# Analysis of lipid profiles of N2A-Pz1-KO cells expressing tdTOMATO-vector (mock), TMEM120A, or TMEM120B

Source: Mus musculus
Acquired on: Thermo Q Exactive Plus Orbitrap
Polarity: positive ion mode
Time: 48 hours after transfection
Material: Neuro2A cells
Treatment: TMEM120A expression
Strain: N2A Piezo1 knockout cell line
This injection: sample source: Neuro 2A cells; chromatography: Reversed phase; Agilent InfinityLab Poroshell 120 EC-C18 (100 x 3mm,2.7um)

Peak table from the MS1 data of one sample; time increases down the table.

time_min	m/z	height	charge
14.66	790.6307	4.6e5	-
14.66	634.6123	4.1e5	-
14.66	650.5707	3.9e5	-
14.66	621.5635	3.8e5	-
14.66	609.6650	3.5e5	-
14.66	641.5788	2.7e5	-
14.66	834.6774	2.5e5	1
14.66	742.6183	2.5e5	1
14.66	625.6599	1.4e5	-
14.66	561.5230	1.3e5	-
14.66	1069.5871	1.2e5	-
14.66	403.2319	9.6e4	-
14.67	708.6490	2.8e5	-
14.67	670.5763	2.1e5	-
14.68	552.5141	6.3e5	-
14.68	507.5324	2.8e5	-
14.68	594.6002	1.8e5	-
14.68	869.5998	1.8e5	-
14.68	553.6025	1.4e5	-
14.68	304.2477	1.1e5	-
14.69	620.5604	6.1e5	-
14.69	805.6766	4.3e5	-
14.69	639.6948	3.9e5	-
14.69	826.6319	2.6e5	-
14.69	853.6853	2.4e5	-
14.69	794.6845	2.1e5	-
14.69	567.5341	1.9e5	-
14.69	619.5843	1.5e5	-
14.69	582.6289	1.4e5	-
14.69	986.5915	1.2e5	-
14.69	746.6647	1.2e5	-
14.69	677.5895	9.9e4	-
14.69	723.6678	9.2e4	-
14.70	837.6804	6.3e5	1
14.70	647.5794	3.9e5	-
14.70	988.7927	2.8e5	1
14.70	610.6693	1.8e5	-
14.70	651.5742	1.6e5	-
14.70	372.3183	1.2e5	-
14.71	624.6755	8.5e5	1
14.71	339.3445	3.7e5	-
14.71	879.7224	1.7e5	-
14.71	562.5183	1.4e5	-
14.71	591.5340	1.4e5	-
14.71	651.5315	1.1e5	-
14.72	841.7143	4.1e5	1
14.72	904.7352	3.0e5	-
14.72	559.5524	9.5e4	-
14.72	822.6724	7.0e5	-
14.72	624.6187	3.8e5	-
14.72	980.2766	2.7e5	-
14.72	676.5862	2.1e5	-
14.72	644.5950	1.6e5	-
14.72	827.6345	1.3e5	-
14.72	551.5130	1.3e5	-
14.73	646.5762	7.9e5	-
14.73	604.6019	6.3e5	1
14.73	866.6599	5.9e5	1
14.73	553.4585	3.7e5	-
14.73	618.5812	2.1e5	-
14.73	709.7169	2.1e5	1
14.73	419.3512	1.9e5	-
14.73	731.5598	1.6e5	-
14.73	332.1487	1.6e5	-
14.73	693.5417	1.1e5	-
14.74	475.4140	7.2e5	1
14.74	506.5291	6.4e5	-
14.74	787.6398	5.4e5	-
14.74	892.6771	4.4e5	1
14.74	852.6823	4.0e5	-
14.74	878.7192	2.9e5	-
14.74	531.4768	2.7e5	-
14.74	982.2746	2.0e5	-
14.74	1014.8083	1.9e5	1
14.74	594.5085	1.4e5	-
14.74	648.5825	1.1e5	-
14.74	640.6979	1.0e5	-
14.75	639.5905	7.8e5	-
14.75	823.6762	3.9e5	1
14.75	602.5715	2.8e5	1
14.75	905.7387	1.6e5	-
14.76	644.5812	4.6e5	1
14.76	558.5447	2.5e5	-
14.76	918.6930	1.8e5	-
14.76	554.4620	1.8e5	-
14.76	564.4979	1.2e5	-
14.77	642.6031	5.7e5	1
14.77	744.7066	2.4e5	-
14.77	623.5796	1.8e5	-
14.77	563.5868	1.6e5	-
14.77	399.2500	1.6e5	-
14.77	532.5448	1.4e5	-
14.77	1040.7750	1.0e5	-
14.78	629.5495	3.2e5	1
14.78	817.6861	2.2e5	-
14.78	854.6989	2.1e5	1
14.78	532.4802	1.3e5	-
14.78	540.5339	1.1e5	-
14.78	693.6855	1.0e5	-
14.79	669.5421	5.0e5	-
14.79	670.6098	4.0e5	1
14.79	577.5366	3.5e5	-
14.79	790.6679	3.4e5	1
14.79	584.5605	2.7e5	-
14.79	736.7362	2.7e5	-
14.79	981.2770	2.4e5	-
14.79	832.6439	1.8e5	1
14.79	388.3415	1.4e5	-
14.79	651.6367	1.4e5	-
14.79	461.3661	1.3e5	-
14.79	653.9987	1.2e5	-
14.79	680.5870	6.1e5	1
14.79	723.7327	1.6e5	-
14.79	848.6904	1.6e5	-
14.79	670.6337	1.1e5	-
14.79	416.3727	9.5e4	-
14.80	620.5298	5.1e5	-
14.80	750.7516	2.1e5	-
14.80	832.6740	2.1e5	-
14.80	745.7098	1.5e5	-
14.80	688.6437	1.1e5	-
14.80	766.5797	1.0e5	-
14.80	1004.7870	9.1e4	-
14.81	597.5447	7.6e5	1
14.81	735.7327	4.6e5	-
14.81	684.6490	3.7e5	1
14.81	705.5994	2.9e5	1
14.81	647.5603	2.3e5	1
14.81	830.7178	1.8e5	-
14.81	768.6292	1.6e5	-
14.81	304.2476	1.4e5	-
14.81	983.2746	1.3e5	-
14.81	686.6282	1.2e5	-
14.81	602.5983	1.1e5	-
14.81	878.6981	1.1e5	-
14.82	714.6232	3.2e5	1
14.82	657.6020	3.0e5	1
14.82	744.6340	1.9e5	-
14.82	537.8784	1.1e5	-
14.83	700.6440	8.7e5	1
14.83	828.6475	6.2e5	-
14.83	758.6496	5.3e5	1
14.83	1055.2962	1.7e5	1
14.83	1175.0567	9.7e4	-
14.84	622.5767	4.5e5	-
14.84	749.7481	4.2e5	-
14.84	539.5303	3.7e5	-
14.84	698.6649	2.8e5	1
14.84	432.3314	2.7e5	-
14.84	670.5453	2.4e5	-
14.84	758.7223	1.7e5	-
14.84	372.3184	1.2e5	-
14.84	654.6386	1.1e5	-
14.84	794.6261	1.1e5	-
14.84	403.2320	1.1e5	-
14.84	671.6001	1.0e5	-
14.85	628.5500	4.3e5	-
14.85	763.6400	2.3e5	-
14.85	610.5761	1.5e5	-
14.85	588.4979	4.4e5	1
14.85	816.6838	4.3e5	-
14.85	829.6511	3.6e5	-
14.85	624.5642	3.2e5	-
14.85	668.6540	3.1e5	-
14.85	1017.8276	2.7e5	-
14.85	724.6804	2.2e5	-
14.85	367.3201	2.2e5	-
14.85	522.5603	1.6e5	-
14.85	1054.2953	1.5e5	-
14.85	876.6459	1.5e5	-
14.85	316.3204	1.2e5	-
14.86	1097.6183	4.3e5	1
14.86	642.6380	3.9e5	1
14.86	1084.7296	2.3e5	1
14.86	591.9464	2.0e5	-
14.86	785.6683	1.1e5	-
14.86	601.5849	1.1e5	-
14.87	370.2007	4.4e5	-
14.87	829.7138	2.7e5	-
14.87	914.6578	2.1e5	-
14.87	658.5764	1.2e5	-
14.87	656.6541	9.1e4	-
14.88	623.5601	6.4e5	-
14.88	710.6647	4.5e5	1
14.88	643.5944	3.9e5	-
14.88	1042.6829	2.8e5	-
14.88	1098.7451	2.1e5	-
14.88	762.5890	1.2e5	-
14.88	575.5702	1.2e5	-
14.88	1000.6345	1.1e5	-
14.88	1020.6101	1.1e5	-
14.88	725.6837	1.1e5	-
14.88	655.5669	1.1e5	-
14.88	734.6647	1.1e5	-
14.88	464.3730	9.6e4	-
14.89	789.6550	7.0e5	-
14.89	897.6311	5.6e5	1
14.89	762.6372	3.9e5	-
14.89	1016.8241	3.8e5	-
14.89	1014.6513	3.5e5	1
